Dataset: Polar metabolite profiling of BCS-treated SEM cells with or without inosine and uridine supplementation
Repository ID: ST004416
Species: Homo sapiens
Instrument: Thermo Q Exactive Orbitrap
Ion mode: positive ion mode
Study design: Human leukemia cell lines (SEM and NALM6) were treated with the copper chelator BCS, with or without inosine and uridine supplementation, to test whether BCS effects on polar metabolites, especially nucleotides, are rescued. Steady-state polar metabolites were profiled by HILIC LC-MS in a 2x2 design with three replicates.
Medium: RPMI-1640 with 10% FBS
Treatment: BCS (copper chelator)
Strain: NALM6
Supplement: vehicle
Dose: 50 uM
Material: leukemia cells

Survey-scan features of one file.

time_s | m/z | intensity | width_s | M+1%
121 | 874.570 | 2.9e6 | 19 | 46
121 | 718.573 | 2.9e6 | 23 | 46
121 | 746.604 | 2.9e6 | 25 | -
121 | 742.485 | 2.7e6 | 22 | -
121 | 701.557 | 2.7e6 | 19 | 44
121 | 184.073 | 2.6e6 | 25 | -
121 | 756.551 | 1.9e6 | 22 | -
121 | 779.485 | 1.8e6 | 15 | -
121 | 725.530 | 1.6e6 | 38 | 42
121 | 749.475 | 1.6e6 | 18 | -
121 | 796.583 | 1.6e6 | 25 | 50
121 | 468.317 | 1.6e6 | 23 | 57
121 | 778.008 | 1.5e6 | 21 | 61
121 | 534.356 | 1.4e6 | 21 | -
121 | 718.537 | 1.3e6 | 32 | -
121 | 792.553 | 1.3e6 | 28 | 49
121 | 870.992 | 1.2e6 | 18 | -
121 | 720.551 | 1.1e6 | 22 | -
121 | 667.441 | 1.1e6 | 18 | -
122 | 788.613 | 1.7e7 | 23 | 47
122 | 703.573 | 1.7e7 | 18 | 45
122 | 734.568 | 1.1e7 | 21 | 43
122 | 746.568 | 5.6e6 | 24 | 46
122 | 744.553 | 2.9e6 | 34 | 41
122 | 836.613 | 2.6e6 | 24 | 56
122 | 730.537 | 2.0e6 | 25 | 56
122 | 84.620 | 1.6e6 | 15 | -
122 | 735.961 | 1.4e6 | 21 | -
122 | 796.617 | 1.4e6 | 25 | 56
122 | 833.590 | 1.4e6 | 21 | -
122 | 794.566 | 1.2e6 | 24 | -
123 | 442.037 | 6.3e7 | 17 | 19
123 | 406.999 | 3.3e6 | 18 | 18
123 | 752.556 | 2.7e6 | 34 | -
123 | 750.540 | 2.2e6 | 28 | 68
123 | 813.682 | 1.8e6 | 18 | 43
123 | 755.493 | 1.5e6 | 22 | 81
123 | 378.968 | 1.4e6 | 15 | -
123 | 773.586 | 1.3e6 | 22 | -
123 | 691.934 | 1.2e6 | 21 | -
123 | 661.423 | 1.2e6 | 22 | -
123 | 866.034 | 1.2e6 | 15 | -
123 | 530.288 | 1.1e6 | 18 | -
123 | 787.525 | 1.0e6 | 19 | -
124 | 767.576 | 3.3e6 | 36 | -
124 | 804.486 | 2.5e6 | 18 | 42
124 | 476.004 | 1.7e6 | 16 | -
124 | 572.021 | 1.3e6 | 23 | -
124 | 838.626 | 1.2e6 | 23 | -
126 | 782.472 | 4.3e6 | 19 | 76
126 | 434.312 | 3.4e6 | 18 | 23
126 | 826.498 | 2.1e6 | 19 | 72
126 | 707.540 | 1.6e6 | 23 | -
126 | 962.622 | 1.3e6 | 19 | 49
126 | 736.575 | 1.2e6 | 23 | -
126 | 848.511 | 1.1e6 | 17 | 56
126 | 831.546 | 1.1e6 | 19 | -
126 | 702.498 | 1.1e6 | 19 | -
126 | 870.522 | 1.1e6 | 16 | -
127 | 393.285 | 2.0e7 | 19 | 22
127 | 738.447 | 8.0e6 | 20 | 74
127 | 760.460 | 5.0e6 | 17 | 84
127 | 542.336 | 2.8e6 | 21 | -
127 | 312.326 | 2.0e6 | 23 | -
127 | 912.536 | 1.7e6 | 16 | 51
127 | 468.959 | 1.7e6 | 15 | 67
127 | 747.608 | 1.4e6 | 22 | -
128 | 650.395 | 1.4e7 | 21 | 68
128 | 376.259 | 8.2e6 | 19 | 22
128 | 824.483 | 5.1e6 | 17 | 42
128 | 673.410 | 4.0e6 | 20 | -
128 | 465.285 | 3.7e6 | 18 | 42
128 | 513.320 | 3.2e6 | 18 | -
128 | 524.371 | 1.6e6 | 21 | 33
128 | 496.339 | 1.5e6 | 20 | -
128 | 352.160 | 1.2e6 | 18 | -
129 | 470.068 | 1.3e7 | 30 | 19
129 | 527.661 | 3.1e6 | 23 | 89
129 | 868.509 | 3.1e6 | 16 | 51
129 | 557.011 | 2.0e6 | 22 | -
129 | 379.248 | 1.6e6 | 18 | 41
129 | 509.312 | 1.6e6 | 20 | -
129 | 571.687 | 1.4e6 | 19 | -
129 | 673.911 | 1.3e6 | 22 | -
129 | 384.295 | 1.2e6 | 17 | -
129 | 586.362 | 1.1e6 | 17 | 96
130 | 226.180 | 3.1e7 | 13 | 14
130 | 335.105 | 1.6e7 | 14 | 18
130 | 672.408 | 1.4e7 | 20 | 68
130 | 694.420 | 1.3e7 | 20 | 61
130 | 160.043 | 1.3e7 | 14 | 7
130 | 606.369 | 1.2e7 | 20 | 63
130 | 716.433 | 1.1e7 | 18 | 63
130 | 584.356 | 9.5e6 | 18 | 65
130 | 399.248 | 7.9e6 | 24 | 14
130 | 780.457 | 7.8e6 | 16 | 38
130 | 176.071 | 6.3e6 | 14 | 10
130 | 377.233 | 5.9e6 | 15 | 37
130 | 443.272 | 5.1e6 | 18 | 45
130 | 696.436 | 4.0e6 | 16 | -
130 | 739.450 | 2.5e6 | 20 | -
130 | 487.299 | 2.3e6 | 18 | 44
130 | 542.671 | 2.2e6 | 21 | -
130 | 804.988 | 1.9e6 | 19 | -
130 | 784.489 | 1.5e6 | 14 | -
130 | 474.292 | 1.5e6 | 14 | -
130 | 208.169 | 1.3e6 | 15 | -
130 | 513.654 | 1.2e6 | 24 | -
130 | 423.275 | 1.2e6 | 21 | 47
131 | 244.190 | 1.9e7 | 13 | 14
131 | 648.379 | 1.8e7 | 16 | 32
131 | 692.404 | 1.6e7 | 15 | 36
131 | 628.381 | 1.3e7 | 20 | 67
131 | 736.431 | 1.1e7 | 16 | 37
131 | 562.343 | 8.2e6 | 17 | 52
131 | 608.385 | 7.5e6 | 16 | 31
131 | 421.259 | 6.4e6 | 17 | 39
131 | 652.411 | 5.6e6 | 17 | -
131 | 605.357 | 4.9e6 | 15 | -
131 | 518.318 | 3.8e6 | 15 | 49
131 | 512.985 | 3.4e6 | 22 | -
131 | 498.310 | 3.0e6 | 22 | 86
131 | 496.304 | 2.8e6 | 15 | -
131 | 740.463 | 2.4e6 | 17 | -
131 | 483.634 | 2.2e6 | 22 | 79
131 | 357.235 | 1.8e6 | 17 | 37
131 | 327.008 | 1.7e6 | 21 | -
131 | 401.262 | 1.7e6 | 14 | 36
131 | 329.005 | 1.4e6 | 16 | -
131 | 309.126 | 1.3e6 | 10 | -
131 | 390.732 | 1.1e6 | 17 | -
131 | 393.158 | 1.1e6 | 18 | -
132 | 564.358 | 8.7e6 | 15 | 23
132 | 355.219 | 2.7e6 | 14 | 42
132 | 309.227 | 2.1e6 | 15 | -
132 | 85.076 | 1.7e6 | 8 | -
132 | 163.075 | 1.5e6 | 15 | -
132 | 557.346 | 1.5e6 | 26 | 55
132 | 180.175 | 1.4e6 | 11 | -
132 | 302.243 | 1.2e6 | 9 | -
132 | 357.087 | 1.1e6 | 11 | -
134 | 540.330 | 5.1e6 | 16 | 54
134 | 230.175 | 4.3e6 | 11 | 14
135 | 399.747 | 2.3e6 | 17 | -
135 | 348.064 | 1.5e6 | 14 | -
135 | 346.706 | 1.4e6 | 17 | -
135 | 295.211 | 1.3e6 | 14 | -
135 | 496.806 | 1.2e6 | 17 | -
136 | 604.354 | 1.6e7 | 16 | -
136 | 560.327 | 1.6e7 | 14 | 26
136 | 212.164 | 9.7e6 | 11 | 13
136 | 520.333 | 8.7e6 | 13 | 24
136 | 198.185 | 1.7e6 | 16 | -
136 | 368.719 | 1.5e6 | 18 | 34
136 | 214.180 | 1.5e6 | 18 | -
137 | 516.301 | 1.2e7 | 11 | 26
137 | 476.306 | 8.7e6 | 11 | 24
137 | 432.280 | 7.6e6 | 9 | 18
137 | 472.275 | 7.5e6 | 10 | 24
137 | 241.170 | 7.4e6 | 16 | 28
137 | 149.060 | 3.5e6 | 16 | 13
137 | 251.185 | 3.2e6 | 10 | 14
137 | 343.295 | 2.1e6 | 10 | 21
137 | 240.162 | 1.3e6 | 16 | -
138 | 198.149 | 6.3e6 | 7 | 13
138 | 388.253 | 5.7e6 | 8 | 18
138 | 428.248 | 3.6e6 | 9 | 20
138 | 216.159 | 2.2e6 | 7 | -
138 | 216.196 | 1.6e6 | 14 | -
138 | 258.170 | 1.4e6 | 9 | -
138 | 260.185 | 1.2e6 | 17 | -
138 | 163.133 | 1.1e6 | 8 | -
138 | 237.169 | 1.0e6 | 10 | -
139 | 344.227 | 4.4e6 | 9 | -
140 | 193.144 | 1.1e6 | 13 | -
143 | 300.201 | 2.9e6 | 13 | 14
143 | 283.175 | 2.3e6 | 13 | -
144 | 239.066 | 3.3e7 | 13 | 11
144 | 195.076 | 1.9e6 | 14 | -
145 | 521.084 | 7.9e6 | 26 | 29
145 | 256.175 | 2.5e6 | 15 | 11
145 | 184.133 | 1.3e6 | 17 | -
146 | 239.149 | 1.1e7 | 15 | 11
149 | 238.082 | 3.2e6 | 14 | 12
151 | 366.075 | 1.1e6 | 16 | -
152 | 195.123 | 1.6e7 | 15 | 9
157 | 114.091 | 3.4e6 | 13 | -
158 | 167.081 | 2.9e7 | 14 | 8
158 | 149.071 | 4.2e6 | 14 | 10
158 | 121.076 | 3.8e6 | 13 | 9
160 | 188.128 | 1.2e6 | 17 | -
160 | 190.097 | 1.1e6 | 12 | -
161 | 170.117 | 3.7e6 | 20 | -
161 | 142.123 | 1.3e6 | 18 | -
162 | 151.096 | 8.3e6 | 13 | 7
162 | 168.123 | 1.8e6 | 12 | -
165 | 298.096 | 2.4e6 | 13 | 12
166 | 170.045 | 7.3e6 | 14 | 9
166 | 188.055 | 3.9e6 | 15 | 11
168 | 355.063 | 1.7e6 | 16 | 20
170 | 256.092 | 2.3e6 | 15 | 16
170 | 206.066 | 1.1e6 | 13 | -
172 | 155.081 | 2.7e6 | 13 | -
175 | 477.950 | 6.4e6 | 29 | 17
175 | 466.907 | 2.1e6 | 14 | 20
175 | 502.041 | 1.2e6 | 7 | -
176 | 873.920 | 1.3e6 | 20 | 48
178 | 450.933 | 8.8e6 | 15 | 19
178 | 123.055 | 7.3e6 | 10 | 8
181 | 102.055 | 3.1e6 | 13 | -
182 | 353.116 | 7.2e6 | 48 | -
182 | 448.976 | 3.1e6 | 44 | -
183 | 232.154 | 2.1e6 | 16 | 15
184 | 165.048 | 1.3e6 | 17 | -
185 | 354.120 | 1.2e6 | 44 | -
187 | 257.076 | 4.6e7 | 40 | 12
187 | 648.461 | 4.0e6 | 101 | -
188 | 410.940 | 2.2e6 | 44 | -
191 | 445.977 | 1.4e8 | 46 | 18
191 | 185.092 | 4.7e7 | 17 | 9
191 | 220.118 | 1.2e7 | 48 | 11
191 | 213.087 | 1.4e6 | 47 | -
193 | 445.945 | 1.1e6 | 46 | -
200 | 170.081 | 5.5e6 | 16 | 9
200 | 130.159 | 3.0e6 | 63 | -
201 | 647.458 | 8.4e6 | 98 | -
203 | 113.071 | 2.1e6 | 15 | -
204 | 343.113 | 3.9e6 | 32 | 16
206 | 166.097 | 1.5e6 | 40 | -
207 | 101.071 | 1.2e6 | 22 | -
213 | 129.105 | 1.9e6 | 6 | -
214 | 130.159 | 2.9e6 | 11 | -
214 | 232.081 | 1.1e6 | 18 | 10
216 | 180.087 | 4.9e6 | 25 | 8
218 | 120.081 | 5.9e6 | 7 | -
220 | 143.081 | 1.9e6 | 17 | -
223 | 130.159 | 3.0e6 | 9 | -
226 | 114.066 | 2.5e6 | 5 | -
226 | 143.081 | 2.5e6 | 6 | 7
228 | 136.062 | 1.2e7 | 17 | 5
229 | 128.101 | 1.1e6 | 29 | -
232 | 166.086 | 2.5e7 | 31 | 10
232 | 120.081 | 1.2e7 | 28 | 8
232 | 129.105 | 1.2e7 | 29 | -
232 | 255.043 | 1.3e6 | 5 | -
234 | 176.113 | 2.0e7 | 30 | -
234 | 289.055 | 4.9e6 | 26 | 13
234 | 117.085 | 3.7e6 | 17 | -
234 | 172.106 | 1.7e6 | 28 | -
235 | 175.110 | 2.0e6 | 30 | -
236 | 114.066 | 5.3e6 | 15 | -
237 | 132.102 | 1.5e6 | 5 | -
244 | 86.096 | 2.4e6 | 6 | -
245 | 136.062 | 3.5e6 | 14 | -
245 | 124.087 | 2.5e6 | 5 | -
245 | 114.066 | 2.1e6 | 7 | -
246 | 139.119 | 3.9e6 | 6 | -
251 | 148.060 | 2.8e6 | 9 | -
252 | 124.087 | 1.4e6 | 10 | -
255 | 204.123 | 2.3e6 | 24 | 11
257 | 139.119 | 9.6e6 | 10 | -
257 | 86.096 | 8.2e6 | 12 | -
260 | 92.110 | 2.2e6 | 18 | -
261 | 139.119 | 1.0e7 | 17 | -
261 | 86.096 | 9.2e6 | 9 | -
261 | 148.060 | 4.5e6 | 20 | 8
262 | 413.982 | 2.3e6 | 63 | -
264 | 810.979 | 9.3e6 | 74 | -
264 | 173.092 | 2.6e6 | 22 | 8
269 | 202.071 | 1.6e6 | 24 | 10
273 | 414.005 | 2.4e8 | 71 | 17
273 | 809.977 | 2.7e7 | 75 | -
273 | 811.975 | 6.1e6 | 75 | 32
273 | 378.968 | 2.9e6 | 68 | 16
273 | 89.997 | 1.2e6 | 24 | -
275 | 86.096 | 1.3e7 | 10 | -
276 | 187.180 | 3.2e6 | 18 | -
281 | 192.087 | 3.2e6 | 31 | 8
281 | 528.074 | 1.7e6 | 36 | 21
281 | 415.097 | 1.5e6 | 13 | 19
281 | 301.048 | 1.2e6 | 16 | 15
282 | 86.096 | 2.4e7 | 10 | -
282 | 92.110 | 5.2e6 | 16 | -
283 | 132.102 | 7.3e7 | 10 | 7
283 | 139.119 | 2.1e7 | 9 | -
284 | 118.086 | 7.8e7 | 18 | 6
284 | 92.110 | 5.1e6 | 16 | -
284 | 148.060 | 3.3e6 | 31 | -
284 | 150.058 | 2.9e6 | 5 | -
285 | 87.100 | 1.3e6 | 18 | -
289 | 263.076 | 3.3e6 | 29 | -
289 | 245.065 | 1.4e6 | 25 | -
291 | 120.065 | 4.0e6 | 8 | -
293 | 127.061 | 3.6e6 | 20 | 4
296 | 150.058 | 2.3e7 | 8 | -
299 | 150.058 | 2.4e7 | 14 | 6
299 | 156.072 | 2.4e7 | 10 | -
299 | 138.048 | 8.3e6 | 22 | -
299 | 104.053 | 1.7e6 | 22 | -
300 | 133.032 | 1.0e7 | 21 | -
300 | 205.097 | 6.0e6 | 23 | 12
300 | 109.063 | 1.5e6 | 18 | -
300 | 158.068 | 1.2e6 | 21 | -
301 | 188.071 | 7.8e6 | 23 | 13
303 | 199.107 | 1.2e6 | 23 | -
305 | 102.055 | 1.1e7 | 8 | -
307 | 203.103 | 4.7e6 | 29 | 9
315 | 102.055 | 2.8e7 | 10 | -
320 | 516.038 | 1.8e6 | 38 | -
320 | 138.076 | 1.2e6 | 35 | -
321 | 121.069 | 1.6e6 | 42 | -
323 | 160.133 | 1.8e6 | 7 | -
327 | 130.159 | 1.5e7 | 56 | 9
327 | 132.102 | 6.6e6 | 20 | -
327 | 185.092 | 5.1e6 | 58 | 9
328 | 120.065 | 3.5e7 | 44 | -
329 | 102.055 | 4.5e7 | 18 | -
330 | 84.044 | 1.4e6 | 40 | -
333 | 143.081 | 1.7e6 | 32 | 6
334 | 103.058 | 2.0e6 | 33 | 12
338 | 160.133 | 5.1e6 | 28 | 9
340 | 192.050 | 5.6e6 | 18 | 6
340 | 152.057 | 1.2e6 | 18 | -
342 | 222.097 | 8.1e6 | 23 | 9
342 | 122.084 | 3.7e6 | 5 | -
342 | 119.090 | 1.1e6 | 23 | 10
343 | 72.081 | 2.4e6 | 17 | 5
343 | 77.091 | 2.0e6 | 17 | -
344 | 124.100 | 6.6e6 | 12 | -
344 | 241.154 | 1.1e6 | 21 | 12
345 | 124.087 | 3.6e6 | 5 | -
345 | 178.123 | 3.3e6 | 30 | 12
346 | 116.066 | 1.1e6 | 14 | -
350 | 117.074 | 1.2e7 | 6 | -
350 | 116.076 | 1.2e6 | 5 | 17
350 | 240.109 | 1.1e6 | 24 | -
351 | 116.066 | 1.7e6 | 13 | -
353 | 116.067 | 1.7e6 | 21 | -
355 | 70.065 | 5.8e6 | 32 | 6
355 | 102.128 | 1.9e6 | 15 | -
357 | 116.071 | 2.2e8 | 32 | 6
357 | 122.084 | 1.8e7 | 29 | -
358 | 158.154 | 2.5e6 | 14 | 9
363 | 418.961 | 8.8e6 | 68 | 14
363 | 814.932 | 5.0e6 | 93 | 34
363 | 434.935 | 1.6e6 | 65 | 21
363 | 165.051 | 1.1e6 | 23 | -
367 | 275.087 | 4.9e6 | 15 | -
367 | 257.076 | 3.9e6 | 15 | 10
367 | 282.083 | 1.7e6 | 14 | -
367 | 176.128 | 1.1e6 | 13 | -
368 | 206.102 | 1.9e6 | 15 | -
371 | 130.123 | 2.5e6 | 13 | 9
371 | 303.082 | 1.4e6 | 15 | 13
373 | 390.119 | 2.1e6 | 17 | 18
374 | 139.050 | 1.5e6 | 15 | -
375 | 322.076 | 1.4e6 | 20 | 14
375 | 146.117 | 1.3e6 | 48 | -
375 | 321.129 | 1.2e6 | 17 | 11
376 | 120.065 | 2.8e7 | 37 | 4
376 | 378.139 | 1.1e7 | 17 | 18
376 | 382.134 | 5.6e6 | 20 | 15
376 | 115.039 | 4.3e6 | 17 | 5
376 | 170.092 | 1.8e6 | 14 | 7
376 | 442.099 | 1.3e6 | 17 | 17
376 | 256.092 | 1.2e6 | 35 | 14
378 | 263.076 | 9.3e7 | 18 | 11
378 | 245.065 | 3.0e7 | 17 | 10
378 | 261.060 | 1.8e6 | 23 | 11
378 | 362.085 | 1.6e6 | 15 | 17
378 | 461.358 | 1.3e6 | 112 | 28
378 | 191.105 | 1.1e6 | 14 | -
379 | 182.081 | 2.4e7 | 17 | 10
379 | 192.108 | 1.6e7 | 16 | -
379 | 136.076 | 6.8e6 | 17 | 10
379 | 165.055 | 6.2e6 | 16 | 10
379 | 174.085 | 3.8e6 | 16 | -
379 | 145.099 | 3.7e6 | 16 | -
379 | 454.177 | 1.6e6 | 14 | 15
379 | 128.071 | 1.4e6 | 25 | -
379 | 197.044 | 1.2e6 | 18 | 12
379 | 188.101 | 1.1e6 | 17 | -
379 | 279.071 | 1.1e6 | 20 | -
380 | 444.149 | 2.5e6 | 14 | 26
380 | 227.055 | 1.4e6 | 18 | 14
381 | 225.072 | 5.5e6 | 21 | 9
381 | 208.045 | 3.7e6 | 21 | 6
381 | 285.057 | 2.9e6 | 23 | 11
381 | 123.044 | 1.8e6 | 17 | -
381 | 130.067 | 1.2e6 | 16 | -
382 | 162.112 | 9.1e6 | 24 | 7
382 | 124.087 | 5.8e6 | 5 | 8
382 | 185.092 | 2.6e6 | 24 | -
382 | 247.092 | 1.3e6 | 6 | -
382 | 221.113 | 1.1e6 | 33 | -
383 | 144.029 | 1.5e6 | 21 | -
384 | 190.035 | 5.4e6 | 21 | 7
386 | 189.087 | 1.2e6 | 24 | 11
387 | 230.027 | 2.9e6 | 22 | 7
387 | 327.103 | 2.1e6 | 23 | 16
